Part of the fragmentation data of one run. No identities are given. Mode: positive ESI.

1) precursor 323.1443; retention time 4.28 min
**++++ [above 50% of base peak]** 287.1266
**++ [4-15%]** 269.1169; 175.0365; 189.0554; 203.0328; 305.1032; 203.0675; 163.0405; 305.1392; 231.0606

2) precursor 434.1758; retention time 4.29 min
**++++ [above 50% of base peak]** 434.1823
**+++ [15-50%]** 348.1091; 305.1029; 349.1154
**++ [4-15%]** 365.1106; 402.1549; 366.1198
**+ [below 4%]** 331.0830; 417.1783; 320.1142

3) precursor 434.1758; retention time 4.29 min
**++++ [above 50% of base peak]** 305.1032; 349.1160
**+++ [15-50%]** 365.1115; 348.1087; 261.0756; 331.0816; 332.0895
**++ [4-15%]** 289.0708; 277.1088; 320.1140

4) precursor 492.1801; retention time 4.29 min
**++++ [above 50% of base peak]** 456.1663; 229.0966
**+++ [15-50%]** 474.1760
**++ [4-15%]** 492.1869; 228.0748; 457.1682

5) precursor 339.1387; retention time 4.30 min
**++++ [above 50% of base peak]** 303.1217
**+++ [15-50%]** 285.1111
**++ [4-15%]** 191.0325
**+ [below 4%]** 275.1241; 95.0865

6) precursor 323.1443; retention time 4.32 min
**++++ [above 50% of base peak]** 323.1478; 287.1267
**+++ [15-50%]** 305.1368; 269.1167
**++ [4-15%]** 175.0359; 193.0492; 259.1333; 79.0528; 305.1031
**+ [below 4%]** 99.0787

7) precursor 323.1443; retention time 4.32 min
**++++ [above 50% of base peak]** 287.1279
**+++ [15-50%]** 269.1170
**++ [4-15%]** 175.0397; 189.0547; 203.0337; 215.0715; 67.0533; 217.0468; 259.1306; 251.1036

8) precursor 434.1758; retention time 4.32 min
**++++ [above 50% of base peak]** 348.1096
**+++ [15-50%]** 305.1034; 349.1169; 365.1115
**++ [4-15%]** 402.1560; 366.1205; 417.1784; 331.0817

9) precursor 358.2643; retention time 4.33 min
**++++ [above 50% of base peak]** 174.1490
**+++ [15-50%]** 245.1864; 185.1279; 157.1332
**++ [4-15%]** 86.0965; 132.1014; 358.2679
**+ [below 4%]** 44.0486

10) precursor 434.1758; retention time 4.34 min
**++++ [above 50% of base peak]** 434.1820; 348.1093
**+++ [15-50%]** 349.1162; 305.1024
**++ [4-15%]** 365.1114; 402.1552; 366.1191
**+ [below 4%]** 417.1771; 331.0834

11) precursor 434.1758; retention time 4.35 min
**++++ [above 50% of base peak]** 305.1033; 349.1162; 348.1088
**+++ [15-50%]** 365.1108; 331.0819; 332.0894
**++ [4-15%]** 261.0764; 402.1542; 277.1075; 289.0699

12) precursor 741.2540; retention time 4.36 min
**++++ [above 50% of base peak]** 666.2332
**+++ [15-50%]** 591.2018
**++ [4-15%]** 667.2335

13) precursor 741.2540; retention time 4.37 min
**++++ [above 50% of base peak]** 591.2005
**+++ [15-50%]** 234.1120; 434.1343; 433.1273; 150.0904
**++ [4-15%]** 485.1578; 592.2065; 128.0697; 107.0486
**+ [below 4%]** 573.1927

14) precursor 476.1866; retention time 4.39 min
**++++ [above 50% of base peak]** 458.1827
**+++ [15-50%]** 213.1024; 440.1724
**++ [4-15%]** 476.1929

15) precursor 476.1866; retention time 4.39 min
**++++ [above 50% of base peak]** 213.1026
**++ [4-15%]** 458.1818; 440.1711; 185.1069; 228.0774; 246.0872

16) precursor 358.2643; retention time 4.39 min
**++++ [above 50% of base peak]** 174.1487
**+++ [15-50%]** 157.1327
**++ [4-15%]** 185.1278; 86.0964; 358.2693; 322.1388; 245.1866; 44.0488; 132.1018
**+ [below 4%]** 294.0994

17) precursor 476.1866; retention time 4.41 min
**++++ [above 50% of base peak]** 458.1821
**+++ [15-50%]** 213.1022; 440.1689
**++ [4-15%]** 476.1928

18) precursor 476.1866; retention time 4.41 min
**++++ [above 50% of base peak]** 213.1026
**+++ [15-50%]** 458.1803
**++ [4-15%]** 440.1703; 228.0761; 185.1080; 246.0868
**+ [below 4%]** 240.0757

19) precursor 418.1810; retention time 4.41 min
**++++ [above 50% of base peak]** 350.1247; 333.0975
**++ [4-15%]** 349.1174

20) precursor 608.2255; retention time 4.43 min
**++++ [above 50% of base peak]** 440.1714
**+++ [15-50%]** 590.2247
**++ [4-15%]** 213.1021; 228.0745
**+ [below 4%]** 441.1724

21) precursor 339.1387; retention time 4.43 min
**++++ [above 50% of base peak]** 303.1220
**+++ [15-50%]** 321.1324
**+ [below 4%]** 285.1149

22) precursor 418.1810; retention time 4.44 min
**++++ [above 50% of base peak]** 350.1247; 333.0974
**++ [4-15%]** 349.1167; 332.0927

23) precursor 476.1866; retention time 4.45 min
**++++ [above 50% of base peak]** 458.1811
**+++ [15-50%]** 213.1020; 440.1709
**++ [4-15%]** 476.1930; 459.1819

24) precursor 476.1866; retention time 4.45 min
**++++ [above 50% of base peak]** 213.1021
**+++ [15-50%]** 458.1822
**++ [4-15%]** 185.1080; 246.0861; 228.0757; 440.1732; 186.2213; 199.0855

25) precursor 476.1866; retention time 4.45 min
**++++ [above 50% of base peak]** 185.1077
**+++ [15-50%]** 213.1023
**++ [4-15%]** 228.0769; 171.0902; 144.0800; 186.2208; 242.1272
**+ [below 4%]** 240.0767

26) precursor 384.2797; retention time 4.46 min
**++++ [above 50% of base peak]** 271.2003
**+++ [15-50%]** 211.1444; 183.1484; 174.1484
**++ [4-15%]** 70.0656; 98.0592; 324.2230; 86.0933; 107.0493
**+ [below 4%]** 342.2397

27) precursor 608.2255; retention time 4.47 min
**++++ [above 50% of base peak]** 440.1705; 590.2228
**+++ [15-50%]** 608.2332
**++ [4-15%]** 213.1012
**+ [below 4%]** 441.1753

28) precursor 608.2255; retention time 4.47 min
**++++ [above 50% of base peak]** 213.1023
**+++ [15-50%]** 440.1709
**++ [4-15%]** 228.0769; 590.2202; 214.1041
**+ [below 4%]** 441.1780

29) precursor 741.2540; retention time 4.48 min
**++++ [above 50% of base peak]** 666.2335
**+++ [15-50%]** 591.2004
**++ [4-15%]** 234.1118; 723.2482; 433.1240
**+ [below 4%]** 667.2335; 648.2106; 509.1661

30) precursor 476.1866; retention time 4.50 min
**++++ [above 50% of base peak]** 458.1824; 440.1711
**+++ [15-50%]** 199.0880; 242.0929
**++ [4-15%]** 213.1019; 186.2199; 476.1915; 459.1809; 246.0869

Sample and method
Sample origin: Penicillium atrosanguineum
Acquired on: 6545 Q-TOF LC/MS
Study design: Penicillium atrosanguineum was grown on various growth media and carbon sources to find what triggers production of the radical phoenicin. Extracts were analysed by LC-MS and molecular networking.
Preparation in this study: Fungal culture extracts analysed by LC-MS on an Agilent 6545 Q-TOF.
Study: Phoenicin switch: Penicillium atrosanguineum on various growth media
